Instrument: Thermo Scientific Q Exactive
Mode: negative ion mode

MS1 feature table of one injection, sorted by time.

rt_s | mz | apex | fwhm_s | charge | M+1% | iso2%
401 | 461.991 | 7.0e5 | 107 | - | - | -
401 | 436.488 | 6.4e5 | 88 | - | - | -
401 | 353.988 | 5.9e5 | 113 | - | - | -
401 | 445.322 | 4.2e5 | 76 | - | - | -
401 | 426.988 | 3.8e5 | 72 | - | - | -
401 | 838.673 | 3.5e5 | 53 | - | - | -
401 | 446.653 | 3.4e5 | 55 | - | - | -
401 | 463.655 | 2.9e5 | 26 | - | - | -
401 | 802.006 | 2.7e5 | 10 | - | - | -
401 | 518.989 | 2.0e5 | 52 | 3 | 71 | -
401 | 781.676 | 1.6e5 | 11 | - | - | -
401 | 873.341 | 1.6e5 | 11 | - | - | -
401 | 433.492 | 1.5e5 | 27 | - | - | -
401 | 407.990 | 8.5e5 | 116 | - | - | -
401 | 302.982 | 4.3e5 | 95 | - | - | -
401 | 837.342 | 4.2e5 | 67 | - | - | -
401 | 696.665 | 3.1e5 | 63 | - | - | -
401 | 300.985 | 2.3e5 | 85 | - | - | -
401 | 481.323 | 3.0e5 | 57 | - | - | -
401 | 782.341 | 2.0e5 | 20 | - | - | -
401 | 606.329 | 1.9e5 | 25 | - | - | -
401 | 568.996 | 1.8e5 | 29 | - | - | -
401 | 293.176 | 1.8e5 | 56 | - | - | -
402 | 489.491 | 6.0e5 | 112 | - | - | -
402 | 462.324 | 2.3e5 | 52 | - | - | -
402 | 766.005 | 2.0e5 | 9 | - | - | -
402 | 496.328 | 1.9e5 | 18 | - | - | -
402 | 552.660 | 3.8e5 | 42 | - | - | -
402 | 783.672 | 3.3e5 | 44 | - | - | -
402 | 551.328 | 3.3e5 | 41 | - | - | -
402 | 428.986 | 3.0e5 | 55 | - | - | -
402 | 640.333 | 1.9e5 | 28 | - | - | -
402 | 570.993 | 1.9e5 | 52 | - | - | -
402 | 677.000 | 1.6e5 | 5 | - | - | -
402 | 783.007 | 2.9e5 | 21 | - | - | -
403 | 498.325 | 7.2e5 | 82 | - | - | -
403 | 695.334 | 4.4e5 | 82 | - | - | -
403 | 801.340 | 2.5e5 | 19 | - | - | -
403 | 464.321 | 2.1e5 | 34 | - | - | -
403 | 803.337 | 2.1e5 | 19 | - | - | -
403 | 482.655 | 2.1e5 | 22 | - | - | -
403 | 622.000 | 1.7e5 | 40 | - | - | -
403 | 554.657 | 1.7e5 | 29 | - | - | -
403 | 587.330 | 1.5e5 | 15 | - | - | -
403 | 382.487 | 7.7e5 | 106 | - | - | -
403 | 408.988 | 7.2e5 | 112 | - | - | -
403 | 838.007 | 5.8e5 | 82 | 1 | 43 | -
403 | 445.988 | 4.1e5 | 71 | - | - | -
403 | 836.676 | 3.5e5 | 65 | - | - | -
403 | 481.989 | 2.9e5 | 50 | - | - | -
403 | 640.999 | 2.4e5 | 28 | - | - | -
403 | 641.665 | 2.3e5 | 32 | - | - | -
403 | 542.495 | 2.0e5 | 36 | - | - | -
403 | 980.679 | 1.6e5 | 6 | - | - | -
403 | 246.983 | 9.4e5 | 141 | - | - | -
403 | 383.485 | 7.5e5 | 98 | - | - | -
403 | 497.660 | 5.3e5 | 83 | - | - | -
403 | 516.659 | 4.0e5 | 67 | 3 | 91 | -
403 | 405.993 | 2.0e5 | 93 | - | - | -
403 | 429.651 | 1.9e5 | 53 | - | - | -
403 | 541.496 | 1.5e5 | 46 | - | - | -
404 | 784.338 | 3.1e5 | 44 | - | - | -
404 | 519.987 | 2.3e5 | 96 | - | - | -
404 | 108.920 | 1.1e6 | 120 | - | - | -
405 | 91.967 | 6.7e5 | 117 | - | - | -
405 | 199.970 | 7.6e5 | 138 | - | - | -
405 | 146.967 | 3.3e5 | 114 | - | - | -
406 | 328.485 | 1.4e6 | 130 | - | - | -
406 | 460.993 | 9.1e5 | 115 | - | - | -
406 | 384.484 | 5.8e5 | 98 | - | - | -
406 | 488.493 | 5.2e5 | 95 | - | - | -
406 | 427.654 | 4.5e5 | 60 | - | - | -
406 | 252.974 | 3.9e5 | 115 | - | - | -
406 | 480.658 | 2.9e5 | 23 | - | - | -
406 | 127.017 | 2.4e5 | 6 | - | - | -
406 | 413.981 | 1.8e5 | 99 | - | - | -
406 | 838.505 | 1.8e5 | 7 | - | - | -
406 | 327.486 | 7.4e5 | 128 | - | - | -
406 | 276.480 | 3.3e5 | 90 | - | - | -
406 | 786.335 | 1.6e5 | 44 | - | - | -
406 | 332.479 | 3.8e5 | 127 | - | - | -
406 | 110.917 | 3.8e5 | 113 | - | - | -
407 | 694.668 | 4.8e5 | 63 | - | - | -
407 | 458.996 | 1.9e5 | 136 | - | - | -
407 | 70.927 | 1.8e5 | 11 | - | - | -
407 | 355.985 | 1.4e6 | 127 | - | - | -
408 | 299.986 | 7.6e5 | 140 | - | - | -
408 | 106.923 | 1.0e6 | 122 | - | - | -
408 | 331.480 | 8.3e5 | 113 | - | - | -
408 | 491.488 | 4.9e5 | 103 | - | - | -
408 | 357.982 | 8.5e5 | 115 | - | - | -
408 | 70.965 | 1.9e5 | 31 | - | - | -
410 | 127.017 | 2.1e5 | 3 | - | - | -
410 | 885.551 | 2.1e5 | 7 | 1 | 56 | -
411 | 208.065 | 8.8e5 | 11 | - | - | -
411 | 223.038 | 3.8e5 | 10 | - | - | -
411 | 241.031 | 3.1e5 | 13 | - | - | -
411 | 835.533 | 3.1e5 | 10 | - | - | -
412 | 719.466 | 3.6e5 | 9 | - | - | -
412 | 933.534 | 3.2e5 | 5 | 1 | 58 | -
412 | 782.499 | 2.8e5 | 8 | - | - | -
412 | 755.443 | 2.1e5 | 10 | - | - | -
412 | 935.550 | 2.0e5 | 4 | - | - | -
412 | 118.023 | 1.8e5 | 130 | - | - | -
412 | 461.250 | 1.5e5 | 4 | - | - | -
412 | 71.014 | 1.0e6 | 15 | - | - | -
412 | 100.004 | 8.9e5 | 6 | - | - | -
412 | 514.285 | 8.3e5 | 6 | 1 | 30 | 24
412 | 178.051 | 7.5e5 | 6 | - | - | -
412 | 806.499 | 6.1e5 | 9 | 1 | 53 | -
412 | 216.981 | 5.0e5 | 8 | - | - | -
412 | 158.082 | 4.0e5 | 9 | - | - | -
412 | 315.218 | 4.0e5 | 5 | - | - | -
412 | 305.161 | 3.2e5 | 5 | - | - | -
412 | 117.056 | 3.2e5 | 15 | - | - | -
412 | 695.467 | 3.1e5 | 9 | 1 | 55 | -
412 | 261.098 | 2.1e5 | 10 | - | - | -
412 | 731.444 | 2.1e5 | 9 | - | - | -
412 | 620.338 | 1.8e5 | 4 | - | - | -
412 | 111.045 | 1.8e5 | 13 | - | - | -
412 | 410.201 | 1.7e5 | 5 | - | - | -
412 | 810.530 | 8.5e5 | 10 | 1 | 49 | -
412 | 476.279 | 7.1e5 | 5 | - | - | -
412 | 834.529 | 6.0e5 | 9 | - | - | -
412 | 544.318 | 4.2e5 | 5 | 1 | 34 | 36
412 | 626.348 | 3.1e5 | 6 | - | - | -
412 | 604.318 | 3.1e5 | 3 | 1 | 55 | 36
412 | 697.358 | 3.0e5 | 4 | 1 | 37 | -
412 | 124.991 | 3.0e5 | 8 | - | - | -
412 | 528.310 | 3.0e5 | 5 | - | - | -
412 | 949.530 | 2.6e5 | 5 | 1 | 48 | -
412 | 931.519 | 2.3e5 | 5 | 1 | 57 | -
412 | 466.294 | 2.2e5 | 5 | - | - | -
412 | 313.239 | 2.0e5 | 4 | - | - | -
412 | 271.119 | 2.0e5 | 8 | - | - | -
412 | 145.014 | 2.0e5 | 16 | - | - | -
412 | 917.542 | 1.8e5 | 4 | - | - | -
412 | 488.247 | 1.8e5 | 5 | - | - | -
412 | 496.248 | 1.8e5 | 4 | - | - | -
412 | 343.249 | 1.6e5 | 4 | - | - | -
413 | 285.208 | 1.1e6 | 6 | 1 | 20 | -
413 | 215.093 | 1.1e6 | 9 | 1 | 12 | -
413 | 231.088 | 8.9e5 | 8 | 1 | 13 | -
413 | 478.295 | 6.0e5 | 4 | 1 | 27 | -
413 | 508.341 | 5.3e5 | 5 | 1 | 31 | -
413 | 137.036 | 5.1e5 | 9 | - | - | -
413 | 496.269 | 5.1e5 | 5 | 1 | 26 | -
413 | 299.223 | 4.8e5 | 5 | - | - | -
413 | 485.092 | 3.9e5 | 4 | - | - | -
413 | 462.287 | 3.4e5 | 7 | 1 | 39 | -
413 | 603.349 | 3.4e5 | 7 | - | - | -
413 | 409.236 | 3.1e5 | 5 | - | - | -
413 | 951.545 | 2.9e5 | 5 | - | - | -
413 | 229.108 | 2.7e5 | 12 | - | - | -
413 | 343.213 | 2.3e5 | 6 | - | - | -
413 | 341.234 | 1.8e5 | 5 | - | - | -
413 | 597.306 | 1.8e5 | 4 | - | - | -
413 | 723.498 | 1.7e5 | 8 | - | - | -
413 | 720.469 | 1.7e5 | 9 | - | - | -
413 | 131.071 | 1.6e5 | 72 | - | - | -
413 | 315.145 | 1.6e5 | 7 | - | - | -
413 | 231.124 | 1.6e5 | 23 | - | - | -
413 | 571.289 | 4.4e5 | 4 | 1 | 32 | -
413 | 339.079 | 3.9e5 | 7 | - | - | -
413 | 229.072 | 3.6e5 | 18 | - | - | -
413 | 245.103 | 3.1e5 | 9 | - | - | -
413 | 568.267 | 2.5e5 | 4 | - | - | -
413 | 327.218 | 2.1e5 | 8 | - | - | -
413 | 165.033 | 2.1e5 | 9 | - | - | -
413 | 457.236 | 2.1e5 | 5 | - | - | -
413 | 172.098 | 2.0e5 | 10 | - | - | -
413 | 309.102 | 1.9e5 | 5 | - | - | -
413 | 504.310 | 1.7e5 | 4 | - | - | -
413 | 808.509 | 1.7e5 | 8 | - | - | -
413 | 93.046 | 1.7e5 | 7 | - | - | -
413 | 481.237 | 1.6e5 | 5 | - | - | -
413 | 301.202 | 4.2e5 | 6 | - | - | -
413 | 231.992 | 3.6e5 | 6 | - | - | -
413 | 203.056 | 2.9e5 | 11 | - | - | -
413 | 241.108 | 2.8e5 | 13 | - | - | -
413 | 273.098 | 2.7e5 | 10 | - | - | -
413 | 433.236 | 2.7e5 | 7 | - | - | -
413 | 171.066 | 2.7e5 | 21 | - | - | -
413 | 437.268 | 2.5e5 | 6 | - | - | -
413 | 161.046 | 2.3e5 | 19 | - | - | -
413 | 301.130 | 1.6e5 | 6 | - | - | -
414 | 243.088 | 3.6e5 | 9 | - | - | -
414 | 251.069 | 2.8e5 | 9 | - | - | -
414 | 279.064 | 1.7e5 | 7 | - | - | -
414 | 602.346 | 9.2e5 | 7 | - | - | -
414 | 201.077 | 6.3e5 | 10 | - | - | -
414 | 498.263 | 5.4e5 | 8 | - | - | -
414 | 127.040 | 5.1e5 | 20 | - | - | -
414 | 227.093 | 4.2e5 | 9 | - | - | -
414 | 259.119 | 3.1e5 | 8 | - | - | -
414 | 271.192 | 3.1e5 | 12 | - | - | -
414 | 213.077 | 2.9e5 | 11 | - | - | -
414 | 217.108 | 2.7e5 | 10 | - | - | -
414 | 273.135 | 1.9e5 | 8 | - | - | -
414 | 125.061 | 1.8e5 | 14 | - | - | -
414 | 528.286 | 1.8e5 | 5 | - | - | -
414 | 477.282 | 1.6e5 | 5 | - | - | -
414 | 259.082 | 3.2e5 | 10 | - | - | -
414 | 287.114 | 2.3e5 | 10 | - | - | -
414 | 103.004 | 1.7e5 | 10 | - | - | -
414 | 277.129 | 1.5e5 | 6 | - | - | -
415 | 125.900 | 3.1e5 | 3 | - | - | -
415 | 257.103 | 3.1e5 | 17 | - | - | -
415 | 185.046 | 1.8e5 | 17 | - | - | -
415 | 243.124 | 1.5e5 | 16 | - | - | -
415 | 217.072 | 5.0e5 | 17 | - | - | -
415 | 185.082 | 2.4e5 | 24 | - | - | -
415 | 499.267 | 1.9e5 | 6 | - | - | -
415 | 241.072 | 1.8e5 | 17 | - | - | -
415 | 159.066 | 4.9e5 | 35 | - | - | -
415 | 105.019 | 1.8e5 | 187 | - | - | -
415 | 245.067 | 1.6e5 | 21 | - | - | -
415 | 272.071 | 4.1e5 | 9 | - | - | -
415 | 285.127 | 3.3e5 | 8 | - | - | -
415 | 203.093 | 2.1e5 | 17 | - | - | -
416 | 199.061 | 1.5e5 | 20 | - | - | -
416 | 157.051 | 2.0e5 | 22 | - | - | -
417 | 189.077 | 2.0e5 | 19 | - | - | -
417 | 96.922 | 5.3e5 | 12 | - | - | -
417 | 88.004 | 4.9e5 | 55 | - | - | -
417 | 146.867 | 4.3e5 | 8 | - | - | -
417 | 144.870 | 4.2e5 | 8 | - | - | -
418 | 130.957 | 9.3e5 | 188 | - | - | -
418 | 208.935 | 8.7e5 | 7 | - | - | -
418 | 132.954 | 4.0e5 | 25 | - | - | -
418 | 144.067 | 1.7e5 | 17 | - | - | -
418 | 99.009 | 3.3e5 | 10 | - | - | -
418 | 210.932 | 3.5e5 | 7 | - | - | -
419 | 150.056 | 4.6e5 | 16 | - | - | -
419 | 206.040 | 2.1e5 | 14 | - | - | -
419 | 464.302 | 1.3e6 | 9 | 1 | 29 | 5
419 | 162.843 | 1.1e6 | 12 | - | - | -
419 | 164.840 | 1.0e6 | 11 | - | - | -
419 | 204.043 | 6.3e5 | 16 | - | - | -
419 | 166.835 | 4.3e5 | 12 | - | - | -
419 | 502.274 | 2.0e5 | 8 | - | - | -
419 | 210.044 | 1.6e5 | 9 | - | - | -
420 | 168.832 | 2.0e5 | 11 | - | - | -
420 | 488.092 | 2.5e5 | 11 | - | - | -
420 | 126.905 | 2.3e5 | 4 | - | - | -
420 | 168.914 | 1.6e5 | 8 | - | - | -
420 | 205.050 | 1.6e5 | 21 | - | - | -
421 | 87.009 | 1.2e6 | 82 | - | - | -
421 | 317.162 | 7.9e5 | 6 | 1 | 17 | -
421 | 118.970 | 4.8e5 | 39 | - | - | -
421 | 94.965 | 3.6e5 | 22 | - | - | -
421 | 330.919 | 2.7e5 | 13 | 1 | 30 | 48
421 | 276.978 | 2.0e5 | 10 | - | - | -
421 | 308.048 | 2.0e5 | 11 | - | - | -
422 | 142.999 | 1.0e6 | 9 | 1 | 6 | -
422 | 192.959 | 4.3e5 | 54 | - | - | -
422 | 268.909 | 3.1e5 | 8 | - | - | -
422 | 524.068 | 1.6e5 | 5 | - | - | -
422 | 97.030 | 7.7e5 | 11 | - | - | -
422 | 119.947 | 7.0e5 | 50 | - | - | -
422 | 187.061 | 6.0e5 | 19 | - | - | -
422 | 261.055 | 3.4e5 | 9 | - | - | -
422 | 295.059 | 3.1e5 | 12 | - | - | -
422 | 173.009 | 2.6e5 | 21 | - | - | -
422 | 180.078 | 2.2e5 | 9 | - | - | -
422 | 175.001 | 2.2e5 | 18 | - | - | -
422 | 220.031 | 2.2e5 | 19 | - | - | -
422 | 166.051 | 2.1e5 | 40 | - | - | -
422 | 225.017 | 2.0e5 | 8 | - | - | -
422 | 137.024 | 1.8e5 | 81 | - | - | -
422 | 256.119 | 1.7e5 | 9 | - | - | -
422 | 257.140 | 1.6e5 | 17 | - | - | -
422 | 175.061 | 1.6e5 | 16 | - | - | -
423 | 272.035 | 7.8e5 | 7 | 1 | 11 | -
423 | 73.029 | 7.7e5 | 54 | - | - | -
423 | 218.034 | 7.1e5 | 19 | - | - | -
423 | 240.099 | 6.2e5 | 8 | - | - | -
423 | 173.004 | 5.8e5 | 21 | - | - | -
423 | 226.013 | 5.4e5 | 17 | 1 | 14 | 31
423 | 247.082 | 5.2e5 | 16 | - | - | -
423 | 275.071 | 4.2e5 | 7 | - | - | -
423 | 195.007 | 2.8e5 | 7 | - | - | -
423 | 175.025 | 2.8e5 | 15 | - | - | -
423 | 287.187 | 2.6e5 | 10 | - | - | -
423 | 270.906 | 2.1e5 | 9 | - | - | -
423 | 299.187 | 1.9e5 | 15 | - | - | -
423 | 191.020 | 1.7e5 | 16 | - | - | -
423 | 208.986 | 1.1e6 | 18 | 1 | 7 | 32
423 | 258.055 | 9.4e5 | 9 | 1 | 10 | -
423 | 294.032 | 7.6e5 | 7 | 1 | 10 | 39
423 | 215.056 | 6.0e5 | 10 | 1 | 11 | -
423 | 236.045 | 5.7e5 | 14 | - | - | -
423 | 276.076 | 4.4e5 | 7 | - | - | -
423 | 260.044 | 4.4e5 | 6 | - | - | -
423 | 85.029 | 4.2e5 | 20 | - | - | -
423 | 254.080 | 4.2e5 | 9 | - | - | -
423 | 187.039 | 1.9e5 | 13 | - | - | -
423 | 250.049 | 1.8e5 | 7 | - | - | -
423 | 132.900 | 1.8e5 | 25 | - | - | -
423 | 141.070 | 1.8e5 | 4 | - | - | -
423 | 315.182 | 1.5e5 | 17 | - | - | -
423 | 98.967 | 1.4e6 | 28 | - | - | -
423 | 253.033 | 3.5e5 | 10 | - | - | -
423 | 192.030 | 2.0e5 | 12 | - | - | -
423 | 335.031 | 2.0e5 | 7 | - | - | -
423 | 256.040 | 1.9e5 | 7 | - | - | -
423 | 285.098 | 1.8e5 | 13 | - | - | -
423 | 148.040 | 1.8e5 | 19 | - | - | -
423 | 233.045 | 1.6e5 | 11 | - | - | -
423 | 182.930 | 3.1e5 | 9 | - | - | -
423 | 223.025 | 2.0e5 | 10 | - | - | -
423 | 152.884 | 1.6e5 | 14 | - | - | -
424 | 121.944 | 2.4e5 | 50 | - | - | -
424 | 146.025 | 1.9e5 | 120 | - | - | -
424 | 142.999 | 9.9e5 | 13 | - | - | -
424 | 257.176 | 8.3e5 | 11 | 1 | 17 | -
424 | 214.072 | 4.9e5 | 8 | - | - | -
424 | 340.081 | 1.9e5 | 15 | - | - | -
425 | 122.061 | 3.3e5 | 10 | - | - | -
425 | 281.036 | 6.3e5 | 15 | - | - | -
425 | 171.832 | 3.3e5 | 19 | - | - | -
425 | 191.858 | 1.7e5 | 10 | - | - | -
425 | 280.042 | 2.0e5 | 14 | - | - | -
425 | 256.236 | 1.7e5 | 173 | - | - | -
426 | 179.038 | 8.2e5 | 9 | - | - | -
426 | 157.087 | 2.8e5 | 26 | - | - | -
426 | 189.861 | 2.4e5 | 11 | - | - | -
426 | 243.082 | 8.5e5 | 28 | - | - | -
426 | 169.834 | 6.9e5 | 21 | - | - | -
426 | 167.837 | 5.7e5 | 21 | - | - | -
426 | 273.171 | 5.4e5 | 15 | - | - | -
427 | 195.030 | 8.3e5 | 18 | 1 | 10 | -
427 | 141.070 | 2.0e5 | 6 | - | - | -
427 | 243.062 | 3.9e5 | 17 | - | - | -
427 | 273.067 | 1.6e5 | 45 | - | - | -
427 | 209.949 | 7.2e5 | 16 | 1 | 15 | -
427 | 309.043 | 1.6e5 | 17 | - | - | -
428 | 183.061 | 1.2e6 | 28 | - | - | -
428 | 389.291 | 8.4e5 | 116 | - | - | -
428 | 154.062 | 3.7e5 | 28 | - | - | -
428 | 106.041 | 2.6e5 | 2 | - | - | -
428 | 74.024 | 1.8e5 | 27 | - | - | -
428 | 151.040 | 1.7e5 | 60 | - | - | -
429 | 283.264 | 7.2e5 | 166 | - | - | -
429 | 136.052 | 6.4e5 | 29 | - | - | -
429 | 390.295 | 2.0e5 | 115 | - | - | -
429 | 179.038 | 9.0e5 | 3 | - | - | -
429 | 118.041 | 6.9e5 | 30 | - | - | -
430 | 140.963 | 2.2e5 | 5 | - | - | -
430 | 304.063 | 3.1e5 | 18 | - | - | -
430 | 366.142 | 1.6e5 | 10 | - | - | -
431 | 246.056 | 1.0e6 | 35 | - | - | -
431 | 303.146 | 1.2e6 | 11 | - | - | -
431 | 302.066 | 9.1e5 | 18 | - | - | -
432 | 179.038 | 8.8e5 | 2 | - | - | -
432 | 116.935 | 5.2e5 | 43 | - | - | -
432 | 304.150 | 1.8e5 | 11 | - | - | -
432 | 306.058 | 9.1e5 | 17 | - | - | -
432 | 284.268 | 1.7e5 | 118 | - | - | -
433 | 244.164 | 1.9e5 | 15 | - | - | -
433 | 92.035 | 3.4e5 | 27 | - | - | -
434 | 112.986 | 9.9e5 | 257 | - | - | -
434 | 90.019 | 4.1e5 | 29 | - | - | -
434 | 255.233 | 8.7e5 | 181 | - | - | -
434 | 136.863 | 5.3e5 | 57 | - | - | -
434 | 261.067 | 4.3e5 | 25 | - | - | -
434 | 132.012 | 2.5e5 | 15 | - | - | -
435 | 144.012 | 2.4e5 | 14 | - | - | -
435 | 141.072 | 1.9e5 | 3 | - | - | -
435 | 243.160 | 1.3e6 | 14 | - | - | -
435 | 114.936 | 1.1e6 | 49 | - | - | -
435 | 100.023 | 2.9e5 | 12 | - | - | -
435 | 83.025 | 2.5e5 | 389 | - | - | -
435 | 134.865 | 1.4e6 | 55 | - | - | -
436 | 99.009 | 4.9e5 | 32 | - | - | -
436 | 141.070 | 2.5e5 | 6 | - | - | -
437 | 127.897 | 9.2e5 | 52 | - | - | -
437 | 90.028 | 3.0e5 | 22 | - | - | -
437 | 326.111 | 6.1e5 | 17 | 1 | 13 | -
437 | 259.155 | 2.9e5 | 23 | 1 | 18 | -
439 | 179.038 | 9.5e5 | 29 | - | - | -
439 | 329.085 | 6.1e5 | 17 | - | - | -
439 | 632.302 | 2.1e5 | 10 | - | - | -
439 | 254.016 | 8.4e5 | 103 | - | - | -
439 | 134.047 | 4.2e5 | 22 | - | - | -
439 | 140.965 | 2.4e5 | 10 | - | - | -
441 | 236.005 | 2.2e5 | 52 | - | - | -
442 | 104.043 | 2.0e5 | 16 | - | - | -
442 | 305.056 | 1.7e5 | 21 | - | - | -
442 | 417.323 | 4.3e5 | 116 | - | - | -
445 | 140.963 | 2.6e5 | 4 | - | - | -
447 | 141.070 | 2.6e5 | 5 | - | - | -
448 | 229.145 | 2.4e5 | 24 | 1 | 16 | -
448 | 155.010 | 1.8e5 | 15 | - | - | -
449 | 111.020 | 2.4e5 | 55 | - | - | -
450 | 140.963 | 2.7e5 | 4 | - | - | -
450 | 197.808 | 1.9e5 | 1 | - | - | -
451 | 220.032 | 1.7e5 | 16 | - | - | -
452 | 157.037 | 1.3e6 | 15 | - | - | -
452 | 141.071 | 2.7e5 | 3 | - | - | -
